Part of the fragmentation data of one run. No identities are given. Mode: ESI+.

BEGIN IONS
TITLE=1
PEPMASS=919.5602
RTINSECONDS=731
158.9645 52
200.9716 39
216.9071 45
226.9551 70
252.8747 38
362.9234 71
430.9127 48
498.9074 42
547.2801 40
547.4943 44
552.2706 37
583.9164 36
589.2816 49
591.2535 46
592.2582 47
609.3406 41
610.4564 36
647.5352 34
651.8564 34
659.2811 56
677.2946 52
678.2952 37
786.5694 42
789.9852 45
833.8060 44
885.5623 44
917.5614 99
919.5640 100
END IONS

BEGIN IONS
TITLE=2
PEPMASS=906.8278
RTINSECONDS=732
158.9630 16
226.9525 85
294.9416 16
362.9303 30
430.9139 18
498.9115 30
520.2472 15
521.2550 31
537.2139 16
547.2637 15
555.2442 27
556.2413 13
566.8864 14
575.2595 18
581.2223 26
582.2246 19
587.2678 25
606.2854 20
613.2435 24
631.2529 100
632.2531 60
633.2642 16
634.8712 21
702.8707 19
770.8555 25
903.5600 39
903.7419 14
904.5695 21
END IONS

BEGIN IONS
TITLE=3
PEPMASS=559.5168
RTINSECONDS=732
158.9647 9
216.9219 8
224.9475 9
226.9507 12
352.9023 9
362.9293 11
388.4327 7
430.9186 8
488.8694 8
516.5049 8
521.3399 7
557.4303 5
557.4818 14
559.5179 100
END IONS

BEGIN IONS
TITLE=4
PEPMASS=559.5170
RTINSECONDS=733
102.0946 4
158.9590 3
226.9486 12
248.2310 5
285.8343 4
307.9920 4
325.9772 4
352.8971 7
365.2380 4
422.8948 4
423.8899 6
540.5123 4
556.3359 5
556.5189 4
557.3751 3
557.4931 4
559.5138 100
END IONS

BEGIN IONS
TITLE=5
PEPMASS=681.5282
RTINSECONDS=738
158.9639 13
226.9529 46
263.1653 18
273.1440 20
274.1476 13
286.0026 13
294.9372 15
301.1460 18
315.8977 13
327.1029 19
352.9166 13
353.2166 13
364.2949 12
409.1164 19
425.9906 14
430.9272 14
439.1882 14
476.0944 13
495.2666 45
520.5812 15
532.8584 13
545.0934 16
547.1262 13
612.5400 16
663.4512 28
665.4698 13
678.7408 15
681.5265 100
END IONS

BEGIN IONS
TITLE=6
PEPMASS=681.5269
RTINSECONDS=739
90.9780 3
145.1042 3
146.1174 2
159.9791 2
226.9497 7
273.1449 8
357.2330 3
362.9264 6
409.1148 4
430.9124 6
440.2177 2
466.5336 3
495.2642 4
496.2831 3
520.5817 2
545.0952 2
549.4763 2
581.5327 3
616.8597 2
618.5618 3
647.4331 2
658.6071 2
663.4539 9
664.4568 5
678.4542 2
678.4987 3
679.5751 5
681.5251 100
END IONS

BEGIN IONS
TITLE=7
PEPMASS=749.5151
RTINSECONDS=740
158.9613 10
158.9789 12
226.9541 22
362.9264 8
381.2906 9
423.8120 8
429.3904 7
447.1520 9
447.9225 11
466.5375 10
477.1016 10
498.9132 9
645.5278 8
681.5248 100
682.5280 38
683.5417 14
684.5328 8
685.4362 16
709.3798 47
710.2776 9
710.3722 31
711.3071 8
711.3792 16
712.3811 10
745.8319 20
746.8474 12
747.5342 9
747.8488 12
END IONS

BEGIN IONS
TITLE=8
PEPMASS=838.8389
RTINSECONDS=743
65.8948 9
158.9631 20
226.9513 100
227.9613 16
265.9495 7
273.1412 8
294.9386 13
295.9431 9
340.0434 7
362.9231 25
370.2108 9
430.9050 23
467.5305 7
498.9013 13
502.8557 8
510.6066 11
522.5959 7
566.8920 64
567.9113 9
615.4857 7
634.8726 13
670.4546 8
702.8617 28
704.9626 8
795.6551 10
835.6390 8
836.6574 11
838.8276 11
END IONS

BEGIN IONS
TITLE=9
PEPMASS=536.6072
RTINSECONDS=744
138.1320 10
144.9247 9
184.8884 14
226.9554 12
230.9268 10
245.2205 10
252.8779 10
262.2557 9
263.2656 8
269.2999 9
270.3103 12
281.2632 9
282.3292 9
284.3324 19
285.2953 18
298.9362 9
318.7946 8
336.9272 14
371.1688 10
443.7750 9
480.1158 11
495.3679 9
495.5363 9
533.3766 10
534.3345 12
534.6005 20
534.8361 9
536.6067 100
END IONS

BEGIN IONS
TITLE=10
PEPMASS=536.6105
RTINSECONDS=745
222.9549 7
231.7821 7
242.2410 7
249.7923 6
250.2581 7
257.2680 6
260.3000 7
262.2507 7
264.2809 7
272.2609 7
272.2938 7
284.3268 19
285.2933 8
363.9119 6
438.2083 9
454.7776 7
471.7864 6
477.2816 6
492.5349 8
494.5240 11
518.4941 9
531.4911 6
532.8593 7
533.8292 7
534.0269 6
534.3400 6
534.5529 7
536.6094 100
END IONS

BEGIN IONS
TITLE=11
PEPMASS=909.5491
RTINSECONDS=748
158.9621 12
226.9505 100
227.9538 14
294.9391 16
362.9258 25
430.9131 18
489.3042 11
491.3315 12
494.5829 20
498.9007 18
511.2398 9
566.8903 28
571.1837 9
581.2263 13
587.2694 9
594.2247 9
631.2448 29
634.8710 19
702.8615 15
704.8566 9
711.1427 9
770.8547 32
775.5446 14
838.8224 10
843.6738 9
907.5377 15
907.6899 12
909.5577 30
END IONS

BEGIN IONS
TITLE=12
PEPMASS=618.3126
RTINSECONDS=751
113.9665 9
300.0214 8
315.0558 65
316.0573 10
317.0570 65
333.0671 100
333.1315 9
334.0662 11
335.0679 34
336.0610 11
338.3391 8
362.9138 8
379.9243 9
415.9578 8
506.1911 9
521.2255 71
522.2325 10
523.2245 34
523.3137 8
523.5952 8
524.2221 12
564.2681 8
577.2859 74
578.2915 26
579.2771 25
580.2894 16
585.5629 8
615.6599 8
END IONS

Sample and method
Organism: Cyanobacteria
Acquired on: maXis
Preparation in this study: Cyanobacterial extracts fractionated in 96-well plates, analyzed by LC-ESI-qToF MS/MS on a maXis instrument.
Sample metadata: method: LC-ESI-qToF MS/MS, maXis
Title: Cyanobacteria
